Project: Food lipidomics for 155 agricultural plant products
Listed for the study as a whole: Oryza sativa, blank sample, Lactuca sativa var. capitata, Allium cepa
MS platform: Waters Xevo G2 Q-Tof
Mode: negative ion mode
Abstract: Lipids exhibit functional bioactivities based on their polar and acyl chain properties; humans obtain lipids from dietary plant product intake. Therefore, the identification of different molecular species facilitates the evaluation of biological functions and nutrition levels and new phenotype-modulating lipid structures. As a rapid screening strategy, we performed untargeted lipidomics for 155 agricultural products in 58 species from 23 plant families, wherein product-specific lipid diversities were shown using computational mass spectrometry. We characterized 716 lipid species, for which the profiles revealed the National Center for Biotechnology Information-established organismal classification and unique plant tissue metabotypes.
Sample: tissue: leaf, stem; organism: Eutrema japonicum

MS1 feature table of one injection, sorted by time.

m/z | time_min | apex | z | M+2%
769.381 | 8.18 | 1.5e2 | - | -
144.880 | 8.18 | 3.2e2 | - | -
106.042 | 8.18 | 1.6e2 | - | -
199.800 | 8.18 | 2.1e2 | - | -
195.815 | 8.18 | 1.5e2 | - | -
697.467 | 8.19 | 6.0e2 | - | -
692.446 | 8.19 | 5.6e2 | - | -
754.431 | 8.19 | 3.2e2 | - | -
731.421 | 8.19 | 1.6e2 | - | -
144.885 | 8.20 | 2.2e2 | - | -
789.391 | 8.20 | 2.2e2 | - | -
322.714 | 8.21 | 3.4e2 | - | -
319.231 | 8.21 | 2.1e2 | - | -
733.453 | 8.21 | 1.6e2 | - | -
324.712 | 8.21 | 2.3e2 | - | -
130.045 | 8.21 | 1.5e2 | - | -
139.007 | 8.22 | 2.3e2 | - | -
694.444 | 8.22 | 3.7e2 | - | -
137.035 | 8.23 | 2.1e2 | - | -
101.934 | 8.23 | 2.7e2 | - | -
671.463 | 8.23 | 7.1e2 | 1 | -
760.476 | 8.24 | 3.6e2 | - | -
100.931 | 8.24 | 6.9e2 | - | -
146.879 | 8.24 | 2.2e2 | - | -
201.957 | 8.24 | 1.5e2 | - | -
134.036 | 8.26 | 2.4e2 | - | -
144.882 | 8.26 | 3.8e2 | - | -
758.459 | 8.26 | 3.0e2 | - | -
800.558 | 8.26 | 2.1e2 | - | -
732.456 | 8.26 | 2.2e2 | - | -
106.040 | 8.27 | 2.0e2 | - | -
123.057 | 8.28 | 2.2e2 | - | -
754.429 | 8.28 | 3.8e2 | - | -
760.479 | 8.28 | 2.2e2 | - | -
732.439 | 8.29 | 3.5e2 | - | -
780.447 | 8.29 | 2.2e2 | - | -
136.053 | 8.29 | 1.6e2 | - | -
137.027 | 8.29 | 1.5e2 | - | -
694.459 | 8.29 | 4.3e2 | - | -
822.519 | 8.29 | 2.2e2 | - | -
130.039 | 8.29 | 2.0e2 | - | -
787.042 | 8.29 | 2.0e2 | - | -
162.896 | 8.31 | 1.7e2 | - | -
148.052 | 8.31 | 1.6e2 | - | -
672.475 | 8.31 | 4.5e2 | - | -
187.943 | 8.31 | 4.2e2 | - | -
231.936 | 8.31 | 2.9e2 | - | -
485.287 | 8.31 | 1.4e2 | - | -
221.842 | 8.31 | 5.8e2 | - | -
199.806 | 8.31 | 3.0e2 | - | -
123.055 | 8.31 | 2.4e2 | - | -
102.934 | 8.31 | 2.2e2 | - | -
257.815 | 8.32 | 2.2e2 | - | -
696.468 | 8.32 | 6.4e2 | - | -
197.808 | 8.32 | 4.1e2 | - | -
219.846 | 8.32 | 3.7e2 | - | -
756.450 | 8.33 | 2.1e2 | - | -
162.838 | 8.34 | 2.5e2 | - | -
261.890 | 8.34 | 2.0e2 | - | -
320.718 | 8.34 | 3.4e2 | - | -
123.059 | 8.34 | 1.6e2 | - | -
137.005 | 8.35 | 1.6e2 | - | -
299.202 | 8.35 | 7.0e2 | - | -
692.430 | 8.35 | 6.0e2 | - | -
733.448 | 8.35 | 2.1e2 | - | -
101.933 | 8.36 | 1.8e2 | - | -
671.463 | 8.36 | 6.4e2 | - | -
221.841 | 8.36 | 3.3e2 | - | -
121.042 | 8.37 | 2.3e2 | - | -
692.442 | 8.38 | 6.9e2 | - | -
760.470 | 8.38 | 1.8e2 | - | -
699.493 | 8.38 | 1.4e2 | - | -
200.860 | 8.39 | 3.2e2 | - | -
758.456 | 8.39 | 3.3e2 | - | -
937.532 | 8.39 | 1.7e2 | - | -
144.923 | 8.39 | 1.5e2 | - | -
322.714 | 8.39 | 5.5e2 | - | -
694.456 | 8.40 | 3.1e2 | - | -
754.431 | 8.40 | 3.2e2 | - | -
182.839 | 8.40 | 2.2e2 | - | -
697.477 | 8.41 | 5.7e2 | - | -
197.802 | 8.41 | 4.2e2 | - | -
673.483 | 8.41 | 2.5e2 | - | -
144.881 | 8.41 | 5.0e2 | - | -
781.449 | 8.41 | 2.1e2 | - | -
749.390 | 8.41 | 1.7e2 | - | -
134.037 | 8.41 | 1.6e2 | - | -
142.882 | 8.41 | 4.1e2 | - | -
732.450 | 8.41 | 3.9e2 | - | -
144.058 | 8.41 | 2.7e2 | - | -
137.036 | 8.41 | 2.6e2 | - | -
320.713 | 8.42 | 4.1e2 | - | -
109.040 | 8.43 | 6.4e2 | - | -
672.470 | 8.43 | 4.5e2 | - | -
696.470 | 8.44 | 6.2e2 | - | -
187.937 | 8.44 | 3.1e2 | - | -
101.932 | 8.44 | 2.3e2 | - | -
162.893 | 8.44 | 1.5e2 | - | -
755.438 | 8.44 | 1.5e2 | - | -
485.279 | 8.44 | 2.8e2 | - | -
732.436 | 8.45 | 1.7e2 | - | -
148.050 | 8.45 | 3.1e2 | - | -
758.460 | 8.45 | 2.9e2 | - | -
698.497 | 8.45 | 2.0e2 | - | -
146.961 | 8.46 | 3.3e2 | - | -
789.409 | 8.46 | 1.7e2 | - | -
180.843 | 8.47 | 6.3e2 | - | -
299.204 | 8.47 | 4.2e2 | - | -
136.051 | 8.47 | 2.1e2 | - | -
320.722 | 8.48 | 2.6e2 | - | -
759.441 | 8.48 | 1.8e2 | - | -
115.920 | 8.48 | 1.6e2 | - | -
756.429 | 8.49 | 3.1e2 | - | -
696.478 | 8.50 | 4.1e2 | - | -
195.808 | 8.50 | 2.1e2 | - | -
243.900 | 8.51 | 1.6e2 | - | -
732.435 | 8.51 | 2.9e2 | - | -
144.878 | 8.53 | 4.2e2 | - | -
696.466 | 8.53 | 3.8e2 | - | -
699.498 | 8.53 | 1.8e2 | - | -
195.811 | 8.55 | 2.5e2 | - | -
753.423 | 8.55 | 1.7e2 | - | -
754.427 | 8.56 | 3.8e2 | - | -
136.052 | 8.56 | 2.7e2 | - | -
732.445 | 8.56 | 3.8e2 | - | -
137.034 | 8.57 | 2.3e2 | - | -
195.816 | 8.57 | 2.3e2 | - | -
109.036 | 8.57 | 4.9e2 | - | -
221.845 | 8.57 | 2.2e2 | - | -
121.042 | 8.58 | 2.2e2 | - | -
734.474 | 8.58 | 1.7e2 | - | -
142.880 | 8.58 | 1.7e2 | - | -
696.466 | 8.59 | 5.3e2 | - | -
134.035 | 8.59 | 2.9e2 | - | -
693.450 | 8.60 | 5.7e2 | 1 | -
320.715 | 8.60 | 3.3e2 | - | -
195.812 | 8.60 | 2.3e2 | - | -
257.818 | 8.60 | 1.8e2 | - | -
182.843 | 8.60 | 2.1e2 | - | -
146.959 | 8.60 | 1.5e2 | - | -
102.934 | 8.61 | 1.9e2 | - | -
109.039 | 8.61 | 5.2e2 | - | -
672.466 | 8.61 | 1.8e2 | - | -
136.053 | 8.61 | 1.7e2 | - | -
755.429 | 8.61 | 3.7e2 | - | -
142.884 | 8.61 | 1.7e2 | - | -
159.972 | 8.62 | 2.4e2 | - | -
121.036 | 8.62 | 1.7e2 | - | -
673.485 | 8.62 | 1.6e2 | - | -
733.453 | 8.63 | 2.8e2 | - | -
300.205 | 8.63 | 2.6e2 | - | -
694.465 | 8.64 | 4.9e2 | - | -
200.859 | 8.64 | 1.6e2 | - | -
133.039 | 8.64 | 1.8e2 | - | -
732.448 | 8.65 | 3.6e2 | - | -
318.719 | 8.65 | 1.7e2 | - | -
127.052 | 8.65 | 2.2e2 | - | -
130.040 | 8.66 | 2.1e2 | - | -
137.033 | 8.66 | 2.0e2 | - | -
671.459 | 8.66 | 5.6e2 | - | -
322.716 | 8.67 | 3.2e2 | - | -
758.464 | 8.67 | 3.2e2 | - | -
201.955 | 8.67 | 1.5e2 | - | -
754.429 | 8.67 | 4.4e2 | - | -
159.977 | 8.67 | 2.1e2 | - | -
299.206 | 8.68 | 4.4e2 | - | -
757.453 | 8.68 | 1.7e2 | - | -
195.808 | 8.68 | 5.2e2 | - | -
106.042 | 8.68 | 1.6e2 | - | -
696.469 | 8.68 | 4.3e2 | - | -
109.040 | 8.70 | 4.1e2 | - | -
755.434 | 8.70 | 2.5e2 | - | -
197.813 | 8.71 | 3.8e2 | - | -
756.450 | 8.71 | 2.6e2 | - | -
144.879 | 8.72 | 2.8e2 | - | -
142.883 | 8.72 | 2.7e2 | - | -
320.723 | 8.72 | 2.5e2 | - | -
138.019 | 8.72 | 1.7e2 | - | -
672.461 | 8.73 | 2.8e2 | - | -
732.436 | 8.73 | 2.6e2 | - | -
780.445 | 8.73 | 2.4e2 | - | -
344.189 | 8.73 | 1.7e2 | - | -
698.475 | 8.74 | 2.9e2 | - | -
671.459 | 8.74 | 6.4e2 | - | -
696.468 | 8.74 | 4.8e2 | - | -
199.805 | 8.74 | 3.3e2 | - | -
146.963 | 8.74 | 2.9e2 | - | -
123.054 | 8.74 | 1.6e2 | - | -
106.040 | 8.75 | 2.2e2 | - | -
320.712 | 8.76 | 2.1e2 | - | -
144.883 | 8.76 | 3.8e2 | - | -
187.942 | 8.76 | 3.3e2 | - | -
136.047 | 8.77 | 3.7e2 | - | -
195.814 | 8.77 | 3.1e2 | - | -
162.891 | 8.77 | 1.9e2 | - | -
696.475 | 8.77 | 4.5e2 | - | -
697.477 | 8.78 | 5.7e2 | - | -
698.495 | 8.78 | 2.3e2 | - | -
124.051 | 8.78 | 2.3e2 | - | -
197.807 | 8.78 | 4.0e2 | - | -
